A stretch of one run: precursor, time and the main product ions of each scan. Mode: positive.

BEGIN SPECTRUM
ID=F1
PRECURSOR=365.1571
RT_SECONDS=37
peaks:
[365.1565, 100]
[363.1613, 31]
[309.1823, 7]
[200.1280, 5]
[305.1586, 4]
[233.0705, 3]
[305.1051, 2]
[260.1043, 2]
[304.1053, 2]
[152.0858, 2]
END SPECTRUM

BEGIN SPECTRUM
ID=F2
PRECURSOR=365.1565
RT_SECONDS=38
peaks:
[365.1577, 100]
[363.1617, 32]
[309.1839, 4]
[345.2009, 4]
[305.1465, 3]
[86.0347, 3]
[207.0483, 3]
[186.1110, 2]
[321.1143, 2]
[327.1846, 2]
END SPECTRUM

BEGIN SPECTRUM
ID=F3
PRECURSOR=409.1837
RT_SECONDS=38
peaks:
[409.1835, 100]
[407.1843, 11]
[406.7128, 2]
[361.1602, 2]
[353.1805, 2]
[89.0644, 2]
[390.1056, 2]
[219.1421, 1]
[389.0316, 1]
[394.0594, 1]
END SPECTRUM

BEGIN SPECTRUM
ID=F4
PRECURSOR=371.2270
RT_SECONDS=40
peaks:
[133.0852, 100]
[89.0588, 62]
[177.1134, 46]
[371.2239, 22]
[283.1778, 18]
[239.1478, 15]
[131.0710, 12]
[86.0949, 10]
[369.3577, 10]
[221.1429, 9]
END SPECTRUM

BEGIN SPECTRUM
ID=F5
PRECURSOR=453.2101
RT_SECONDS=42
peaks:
[453.2096, 100]
[451.2077, 11]
[450.2385, 2]
[102.0681, 2]
[451.1162, 1]
[393.2076, 1]
[410.0937, 1]
[451.1497, 1]
[138.1007, 1]
[353.2266, 1]
END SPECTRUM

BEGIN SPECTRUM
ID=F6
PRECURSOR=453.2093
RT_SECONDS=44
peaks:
[453.2087, 100]
[451.2158, 16]
[89.0616, 4]
[451.2672, 2]
[163.0281, 2]
[177.1153, 2]
[450.2362, 2]
[450.7486, 2]
[186.8796, 2]
[450.2016, 2]
END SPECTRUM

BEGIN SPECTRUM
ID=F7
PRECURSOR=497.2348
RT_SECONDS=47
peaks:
[497.2351, 100]
[495.2420, 10]
[437.2400, 4]
[494.7664, 3]
[89.0579, 2]
[495.1451, 2]
[260.0792, 2]
[133.0841, 2]
[482.1222, 2]
[107.0706, 1]
END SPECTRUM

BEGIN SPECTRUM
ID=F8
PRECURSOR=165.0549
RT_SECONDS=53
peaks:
[137.0583, 100]
[120.0798, 47]
[129.0599, 16]
[94.0760, 14]
[143.9958, 13]
[105.0341, 12]
[132.9610, 11]
[84.9575, 5]
END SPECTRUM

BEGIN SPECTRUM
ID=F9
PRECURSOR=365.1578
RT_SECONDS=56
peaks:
[363.1622, 100]
[365.1585, 73]
[305.1607, 7]
[347.1769, 2]
[223.1094, 2]
[137.1037, 2]
[285.0359, 2]
[236.9859, 2]
[89.0620, 1]
[362.6935, 1]
END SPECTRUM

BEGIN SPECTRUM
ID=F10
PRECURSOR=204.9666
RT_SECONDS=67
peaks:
[183.0784, 100]
[150.9671, 68]
[161.0628, 58]
[159.0485, 55]
[134.0444, 47]
[163.0234, 46]
[180.9953, 44]
[186.9581, 44]
[151.0646, 42]
[193.1207, 42]
END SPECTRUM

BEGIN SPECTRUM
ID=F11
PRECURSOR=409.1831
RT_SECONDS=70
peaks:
[407.1892, 100]
[409.1829, 85]
[349.1825, 18]
[202.0565, 5]
[174.1019, 5]
[311.1053, 4]
[271.9389, 3]
[119.0482, 3]
[391.1913, 3]
[149.1096, 3]
END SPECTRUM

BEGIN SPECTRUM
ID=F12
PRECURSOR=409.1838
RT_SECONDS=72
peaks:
[409.1866, 100]
[407.1890, 82]
[349.1834, 7]
[322.2057, 6]
[359.2490, 6]
[331.3228, 5]
[323.1965, 5]
[350.1907, 4]
[357.2400, 4]
[330.1180, 4]
END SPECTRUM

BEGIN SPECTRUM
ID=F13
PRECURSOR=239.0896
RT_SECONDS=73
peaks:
[239.0891, 100]
[207.0852, 12]
[134.9479, 11]
[169.9937, 11]
[97.9659, 9]
[85.1001, 9]
[196.0144, 9]
[113.9058, 8]
[103.1278, 8]
[204.9450, 7]
END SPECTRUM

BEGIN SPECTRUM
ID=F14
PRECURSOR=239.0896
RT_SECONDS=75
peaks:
[239.0892, 100]
[180.8322, 10]
[150.9048, 10]
[167.0849, 10]
[92.9029, 9]
[205.9308, 9]
[214.9317, 9]
[120.0842, 9]
[140.0621, 8]
[116.0700, 8]
END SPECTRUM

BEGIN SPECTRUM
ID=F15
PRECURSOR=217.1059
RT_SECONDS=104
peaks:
[217.1041, 100]
[198.1479, 26]
[173.0813, 25]
[85.0660, 18]
[83.0817, 16]
[156.9588, 15]
[111.0823, 13]
[89.0567, 13]
[112.9892, 13]
[104.9640, 12]
END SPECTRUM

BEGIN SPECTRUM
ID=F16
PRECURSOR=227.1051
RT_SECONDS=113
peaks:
[227.1061, 100]
[114.9727, 26]
[204.9728, 25]
[183.0783, 21]
[207.0567, 19]
[139.0510, 16]
[104.0321, 15]
[173.1391, 14]
[191.1150, 13]
[209.0569, 12]
END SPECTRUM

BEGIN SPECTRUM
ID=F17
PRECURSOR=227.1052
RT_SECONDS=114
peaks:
[227.1056, 100]
[163.0279, 23]
[181.9517, 19]
[174.9853, 17]
[148.0608, 16]
[183.0770, 14]
[207.0549, 13]
[117.9768, 11]
[137.0867, 10]
[125.0983, 10]
END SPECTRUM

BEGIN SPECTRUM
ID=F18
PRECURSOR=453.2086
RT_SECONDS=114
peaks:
[451.2139, 100]
[453.2126, 77]
[394.2146, 11]
[393.2058, 11]
[195.0664, 6]
[150.0279, 5]
[369.1860, 5]
[248.8335, 4]
[303.8824, 4]
[131.9655, 4]
END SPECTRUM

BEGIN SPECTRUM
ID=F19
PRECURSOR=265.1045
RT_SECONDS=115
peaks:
[265.1059, 100]
[121.0704, 11]
[166.9958, 11]
[209.0484, 11]
[212.0947, 10]
[160.9710, 9]
[123.1182, 9]
[178.0504, 8]
[129.0022, 8]
[231.9638, 8]
END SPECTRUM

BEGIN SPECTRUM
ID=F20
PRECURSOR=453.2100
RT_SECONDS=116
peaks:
[451.2136, 100]
[453.2127, 82]
[394.2141, 7]
[393.2071, 5]
[363.1607, 5]
[126.0547, 4]
[239.1270, 3]
[310.0922, 3]
[435.8075, 3]
[339.2137, 3]
END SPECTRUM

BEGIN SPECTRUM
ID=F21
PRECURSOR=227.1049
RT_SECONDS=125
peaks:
[227.1046, 100]
[121.0988, 18]
[161.0659, 9]
[162.0982, 8]
[163.0255, 8]
[145.0208, 8]
[167.0739, 7]
[134.1008, 7]
[150.0832, 6]
[91.0532, 6]
END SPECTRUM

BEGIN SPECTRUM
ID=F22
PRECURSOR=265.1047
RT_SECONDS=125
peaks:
[265.1052, 100]
[225.0438, 16]
[187.1166, 12]
[173.9948, 11]
[241.0017, 11]
[95.0844, 10]
[183.0857, 10]
[214.0897, 10]
[178.0826, 10]
[232.0883, 9]
END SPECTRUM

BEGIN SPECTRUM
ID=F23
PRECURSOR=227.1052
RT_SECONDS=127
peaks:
[227.1050, 100]
[121.0988, 17]
[163.0291, 16]
[207.0536, 13]
[161.0680, 13]
[163.1074, 8]
[191.1062, 7]
[202.9725, 6]
[209.1199, 6]
[181.9463, 6]
END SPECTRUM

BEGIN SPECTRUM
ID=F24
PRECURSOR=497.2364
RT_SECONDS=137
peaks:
[495.2414, 100]
[497.2360, 80]
[437.2366, 15]
[438.2379, 3]
END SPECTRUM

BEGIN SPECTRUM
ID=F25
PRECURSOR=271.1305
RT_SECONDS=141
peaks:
[271.1305, 100]
[207.0519, 15]
[163.0278, 14]
[251.0786, 9]
[249.1195, 6]
[205.0906, 6]
[225.0658, 6]
[181.0392, 6]
[189.0442, 5]
[233.0675, 5]
END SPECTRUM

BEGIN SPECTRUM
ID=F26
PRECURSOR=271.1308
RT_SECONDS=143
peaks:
[271.1298, 100]
[251.0818, 18]
[207.0571, 15]
[145.0179, 9]
[161.0658, 9]
[183.0790, 9]
[163.0310, 8]
[181.0395, 7]
[189.0446, 7]
[206.0924, 6]
END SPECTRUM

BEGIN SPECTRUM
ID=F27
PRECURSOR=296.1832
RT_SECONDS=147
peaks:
[89.0596, 100]
[133.0855, 71]
[80.0542, 23]
[102.0674, 21]
[177.1143, 15]
[146.0933, 13]
[90.0632, 11]
[124.0807, 11]
[87.0432, 6]
[221.1327, 5]
END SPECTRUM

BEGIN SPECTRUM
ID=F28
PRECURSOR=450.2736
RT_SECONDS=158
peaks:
[89.0599, 100]
[133.0849, 59]
[177.1125, 30]
[102.0664, 19]
[87.0424, 17]
[124.0810, 12]
[80.0551, 10]
[168.1079, 8]
[155.0960, 7]
[115.0766, 7]
END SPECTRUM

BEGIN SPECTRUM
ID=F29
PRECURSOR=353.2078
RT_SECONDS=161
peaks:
[164.0710, 100]
[182.0822, 73]
[136.0754, 29]
[165.0718, 14]
[183.0834, 8]
[121.1043, 7]
[109.1026, 6]
[89.0593, 5]
[257.1235, 5]
[114.0539, 4]
END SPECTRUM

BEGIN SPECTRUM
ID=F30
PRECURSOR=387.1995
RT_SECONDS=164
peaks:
[387.1983, 100]
[87.0451, 6]
[124.0806, 5]
[329.1987, 4]
[385.1937, 4]
[385.2604, 3]
[119.0868, 3]
[133.0880, 3]
[207.0482, 3]
[89.0597, 3]
END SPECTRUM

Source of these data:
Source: Homo sapiens
Mass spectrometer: maXis
Study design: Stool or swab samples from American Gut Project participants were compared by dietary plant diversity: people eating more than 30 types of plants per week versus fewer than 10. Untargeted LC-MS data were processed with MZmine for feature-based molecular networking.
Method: maXis QTOF LC-MS
Dataset: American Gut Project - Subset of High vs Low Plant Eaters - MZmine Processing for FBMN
